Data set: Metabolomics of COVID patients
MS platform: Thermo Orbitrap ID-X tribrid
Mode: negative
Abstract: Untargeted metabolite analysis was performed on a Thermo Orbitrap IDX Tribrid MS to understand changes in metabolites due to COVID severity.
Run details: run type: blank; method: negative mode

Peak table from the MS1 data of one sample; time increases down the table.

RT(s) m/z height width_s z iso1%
825 369.0079 1.4e4 4 - -
826 215.1240 1.4e4 3 - -
826 268.9992 1.6e4 11 - -
826 185.0777 1.4e4 7 - -
827 381.0075 2.0e4 3 - -
827 335.0259 1.8e4 3 - -
827 348.9847 1.5e4 3 - -
827 262.9886 1.9e4 5 - -
827 130.9441 2.0e4 6 - -
827 224.9934 1.8e4 5 - -
827 249.9582 1.5e4 5 - -
827 244.9022 1.4e4 3 - -
827 331.1324 1.4e4 3 - -
828 215.0465 3.0e4 143 - -
828 257.0972 2.1e4 45 - -
828 256.9990 2.0e4 28 - -
828 212.9930 1.7e4 4 - -
828 520.8209 1.6e4 2 - -
828 229.1030 1.4e4 2 - -
828 413.0143 1.4e4 4 - -
828 174.9565 1.9e4 3 - -
828 393.0080 1.6e4 7 - -
829 226.9895 6.8e4 150 - -
829 429.0073 2.2e4 71 - -
829 128.9929 1.7e4 6 - -
830 313.0041 1.7e4 9 - -
830 217.0044 1.6e4 3 - -
830 380.9140 1.5e4 3 - -
830 274.9891 1.5e4 6 - -
830 510.1938 1.5e4 4 - -
830 176.9051 1.5e4 6 - -
830 324.9839 1.4e4 2 - -
830 295.9475 1.3e4 3 - -
830 277.0042 2.6e4 49 - -
830 274.9504 2.2e4 37 - -
830 395.0054 1.8e4 14 - -
831 303.0003 3.0e4 154 - -
831 289.0037 1.9e4 19 - -
831 196.9798 1.4e4 4 - -
831 162.8898 6.1e4 110 - -
831 376.9957 2.0e4 8 - -
831 379.1477 1.6e4 4 - -
831 201.0724 1.6e4 29 - -
831 425.9033 1.6e4 7 - -
831 101.9279 1.6e4 4 - -
831 232.9095 1.5e4 9 - -
831 445.0211 1.4e4 4 - -
832 307.0114 1.8e4 9 - -
832 188.9288 1.7e4 18 - -
832 110.9734 1.6e4 4 - -
832 411.0172 1.5e4 6 - -
832 185.0778 1.5e4 3 - -
832 159.0039 1.6e4 8 - -
832 273.9536 1.6e4 21 - -
832 97.0638 1.6e4 6 - -
833 150.9311 1.7e4 3 - -
833 436.9940 1.6e4 9 - -
833 227.0063 1.6e4 16 - -
833 94.9930 1.6e4 16 - -
833 212.9930 1.6e4 3 - -
833 401.0133 1.5e4 6 - -
833 244.9190 1.5e4 6 - -
833 255.0203 3.9e4 151 - -
833 399.0172 2.3e4 102 - -
833 206.9837 2.2e4 101 - -
833 294.9753 2.0e4 94 - -
833 484.9936 1.9e4 5 - -
833 359.0053 1.9e4 72 - -
833 485.0133 1.8e4 7 - -
833 289.1227 1.8e4 3 - -
833 253.9129 1.6e4 5 - -
833 242.9999 1.6e4 4 - -
833 569.0109 1.5e4 3 - -
833 353.1923 1.4e4 5 - -
833 132.9877 1.4e4 5 - -
833 516.9994 1.4e4 8 - -
833 99.9253 4.1e4 8 - -
833 112.9851 3.5e4 5 - -
833 112.9854 2.7e4 17 - -
833 174.9565 2.4e4 11 - -
833 130.9438 2.3e4 13 - -
833 116.9275 1.9e4 8 - -
833 362.9991 1.9e4 11 - -
833 479.0034 1.9e4 6 - -
833 505.2499 1.8e4 19 - -
833 324.9851 1.6e4 5 - -
833 394.9858 1.5e4 6 - -
833 114.9871 1.5e4 8 - -
833 337.1978 1.4e4 5 - -
834 347.0057 2.7e4 134 - -
834 350.9805 2.6e4 165 - -
834 306.9920 2.0e4 56 - -
834 307.1880 1.7e4 17 - -
834 509.8684 1.7e4 5 - -
834 447.8992 1.7e4 9 - -
834 104.9848 1.5e4 4 - -
834 500.9877 1.5e4 3 - -
834 269.0156 1.4e4 6 - -
834 293.1726 9.2e4 223 - -
834 286.9859 2.7e4 132 - -
